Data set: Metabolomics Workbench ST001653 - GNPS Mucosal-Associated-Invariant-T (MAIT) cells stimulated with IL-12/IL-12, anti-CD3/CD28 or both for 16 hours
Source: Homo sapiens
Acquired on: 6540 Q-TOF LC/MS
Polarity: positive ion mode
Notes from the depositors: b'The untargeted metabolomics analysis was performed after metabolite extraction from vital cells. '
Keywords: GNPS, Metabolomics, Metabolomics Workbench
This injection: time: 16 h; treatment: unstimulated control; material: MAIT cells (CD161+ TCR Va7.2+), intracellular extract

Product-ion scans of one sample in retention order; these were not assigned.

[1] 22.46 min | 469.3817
74.9092 3
132.9870 4
167.0382 6
189.9162 8
200.8678 3
214.9128 6
216.1395 8
229.0865 4
245.1129 4
254.1443 4
261.8578 4
284.1766 9
289.9205 7
294.1049 4
364.7858 14
391.1288 3
429.2889 6
469.3862 100

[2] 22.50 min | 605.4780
95.0849 6
117.0890 5
123.0423 6
181.0842 5
218.1480 5
255.2338 14
265.9582 7
294.9382 7
349.2326 12
375.2872 6
393.8045 7
423.2352 6
524.3438 5
537.3105 6
577.7487 11
582.3591 5
598.5677 5
605.4768 100

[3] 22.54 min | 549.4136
81.0710 7
89.0586 6
127.1097 4
181.0805 5
203.1786 5
266.1369 4
355.2823 5
376.2298 4
377.2654 20
378.2642 4
399.1680 7
405.2948 9
435.7106 5
488.3654 6
505.3796 5
521.3944 8
522.3893 5
549.4119 100

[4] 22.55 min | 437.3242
80.9482 37
88.0744 19
111.0440 22
131.0873 13
160.9763 13
195.9631 25
205.1934 9
222.0851 12
266.0215 13
342.2852 20
357.8307 10
358.2946 20
371.1628 43
372.1577 19
378.8341 11
380.3311 15
392.2430 22
437.3240 100

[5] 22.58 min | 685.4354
74.0609 8
109.0604 7
109.0996 6
283.2611 4
301.2733 5
309.2760 11
414.8623 6
429.0840 8
452.2760 3
458.4982 3
459.4225 3
527.3940 3
599.3937 5
625.7175 10
626.4808 4
669.5421 6
670.2094 3
685.4347 100

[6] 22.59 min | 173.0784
76.8488 10
146.0820 100

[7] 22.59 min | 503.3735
109.1017 16
186.9109 45
265.1429 26
287.3103 12
292.9020 12
294.8499 22
341.8180 28
342.2520 10
344.1459 15
355.2866 51
366.8765 30
395.3329 24
397.3286 19
419.2295 12
439.3139 100
447.2705 24
460.2950 27
471.3447 92

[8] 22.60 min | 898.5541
99.0795 13
220.9379 13
226.9496 17
355.1284 18
361.1927 12
371.1582 14
374.8667 17
439.3152 9
453.0135 13
568.2353 12
625.5142 10
628.6851 10
648.5027 10
786.3018 13
830.5670 100
831.5645 96
832.5788 27
898.5538 42

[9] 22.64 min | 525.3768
64.9785 8
88.0384 9
90.9751 4
127.1492 9
223.0570 9
283.9338 5
295.1922 7
358.7576 6
369.2263 5
391.3249 5
393.3033 7
408.7846 7
424.2027 7
428.3637 7
452.6703 8
458.9185 6
509.3588 5
525.3769 100

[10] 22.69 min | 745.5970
93.0296 12
184.0711 6
209.1388 12
304.2357 11
328.1596 6
349.1759 8
408.9109 5
413.2698 8
447.3614 11
495.3770 6
544.8235 5
546.3364 5
558.0518 6
606.5466 5
672.5714 17
684.5309 12
725.8353 14
745.5991 100

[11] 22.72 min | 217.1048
86.0989 16
137.8165 1
143.0713 3
144.9076 23
153.1961 4
217.1051 100

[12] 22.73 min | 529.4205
82.9457 5
95.0865 10
195.0461 7
282.9007 8
291.1948 8
296.8269 10
297.1249 9
305.2063 12
321.1726 8
328.9495 6
399.2426 6
406.9309 9
427.8259 9
441.2734 5
462.1477 7
500.4690 6
511.3724 9
529.4213 100

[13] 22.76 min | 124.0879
79.0521 10
83.0613 15
84.9598 100
85.0127 5
85.0423 4
98.9620 26
124.0852 16

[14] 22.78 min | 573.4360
80.9463 12
105.0670 28
202.1065 12
284.9175 12
338.8301 21
360.0091 16
370.9688 9
371.1652 21
382.8372 9
412.8598 24
431.7949 9
435.3607 12
439.1488 11
486.7530 16
494.0964 18
537.2809 9
541.7797 34
573.4395 100

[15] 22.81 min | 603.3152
93.0699 4
96.9188 9
106.9521 7
220.9355 4
270.1883 9
288.9187 12
372.1552 3
401.2545 4
410.8495 9
433.3640 4
451.6703 4
461.3235 4
497.1056 3
519.7555 5
562.9832 3
565.1085 4
574.0807 7
603.3153 100

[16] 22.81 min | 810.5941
184.0732 56
226.9493 15
234.8783 13
283.2633 27
413.2990 10
444.2056 18
459.1731 11
462.7607 14
563.8219 41
581.3441 13
590.8212 19
630.5980 11
671.3781 10
691.9813 14
725.4995 13
727.9907 11
767.4500 23
810.6018 100

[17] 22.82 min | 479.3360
80.9464 28
82.9450 15
89.0586 27
99.1163 18
172.1420 16
214.9168 13
216.0615 14
243.0672 14
263.1215 13
308.1899 15
365.1456 18
366.1532 13
366.1845 37
406.1661 24
412.7905 25
447.2683 47
463.6749 15
479.3424 100

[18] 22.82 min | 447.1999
80.9480 30
82.9441 15
83.0097 21
84.9605 28
136.9331 17
223.9628 19
244.9058 11
281.2449 10
304.8211 13
344.2921 11
344.8637 17
357.0295 23
365.1465 100
366.1486 22
367.1362 14
390.7723 9
392.2669 18
397.4652 10

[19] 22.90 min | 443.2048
80.9491 10
82.9437 5
123.1151 10
142.9385 7
220.9363 3
246.0508 4
277.1515 7
298.7979 7
315.2129 10
329.2467 4
340.9423 6
340.9631 3
361.0407 9
364.2504 11
371.7414 2
378.1677 5
413.1764 6
443.2032 100

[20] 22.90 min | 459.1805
67.0170 9
80.9491 7
82.9439 8
83.0837 20
90.9745 20
236.9091 14
254.1419 24
259.1622 5
267.9764 10
270.9174 6
285.0327 6
290.8256 5
339.1541 16
352.8362 11
367.0455 6
378.1446 19
378.7065 8
459.1771 100

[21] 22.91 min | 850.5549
354.8978 31
409.2519 29
441.2307 33
490.8079 24
507.2167 21
546.7538 22
599.4933 22
713.4866 23
723.4904 21
725.6572 28
749.6364 27
766.4836 29
766.5582 30
782.5652 100
783.5613 61
818.5804 15
818.9218 29
850.5431 48

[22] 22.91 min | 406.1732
82.9455 86
90.9760 65
131.0839 31
134.9778 23
269.1675 100
272.8561 26
327.1398 19
340.1623 73
341.7757 32
347.7979 76
360.3210 100
365.1534 93
365.7261 19
366.1414 46
370.7361 16
375.2523 19
377.1923 33
388.8004 75

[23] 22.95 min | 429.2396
113.9637 97
114.0103 6
159.1566 8
198.9637 26
245.9398 21
257.1847 73
309.8140 51
331.8528 27
342.7951 9
347.7768 23
349.1682 76
349.2244 7
371.1590 30
371.2030 6
372.1020 10
372.1697 100
373.1239 46
377.8553 11

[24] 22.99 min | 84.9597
60.0804 100
61.8157 8

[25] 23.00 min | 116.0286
62.9818 100
63.0142 6
74.9310 42
83.0757 6
101.9823 7

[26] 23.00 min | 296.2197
80.9523 19
82.9448 82
89.0590 76
89.1080 4
113.8711 100
113.9172 8
187.2043 26
230.0050 18
238.8746 31
239.0654 26
259.8092 25

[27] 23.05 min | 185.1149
71.9255 7
72.0803 16
84.9591 47
85.9415 5
86.9765 17
86.9956 4
96.9601 100
96.9893 9
98.9608 15
99.9703 34
100.9700 15
101.9642 41
102.9313 22
124.9659 15
157.0888 15

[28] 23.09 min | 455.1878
80.9471 49
84.9581 12
247.0506 42
248.3010 15
284.8490 65
286.8905 41
300.8047 49
300.8519 5
333.1136 44
351.0211 15
351.0367 11
365.2290 21
373.1518 25
376.6660 11
421.7474 14
424.7617 25
439.1487 25
455.1887 100

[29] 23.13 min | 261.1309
84.9593 14
126.8778 6
134.9084 7
137.9638 3
151.9200 4
156.8886 8
157.8981 20
157.9266 2
186.8993 2
187.9071 14
190.9071 4
201.8604 3
204.9438 12
206.8376 4
213.8562 5
229.9035 2
246.8067 6
261.1306 100

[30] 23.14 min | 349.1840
97.0280 21
97.0476 4
97.0637 1
109.0524 20
137.0645 23
137.0867 5
137.9654 14
149.0652 15
178.0721 11
206.0666 31
206.1208 2
273.8742 3
288.7531 7
290.8849 14
293.1508 12
324.8341 3
349.1827 100
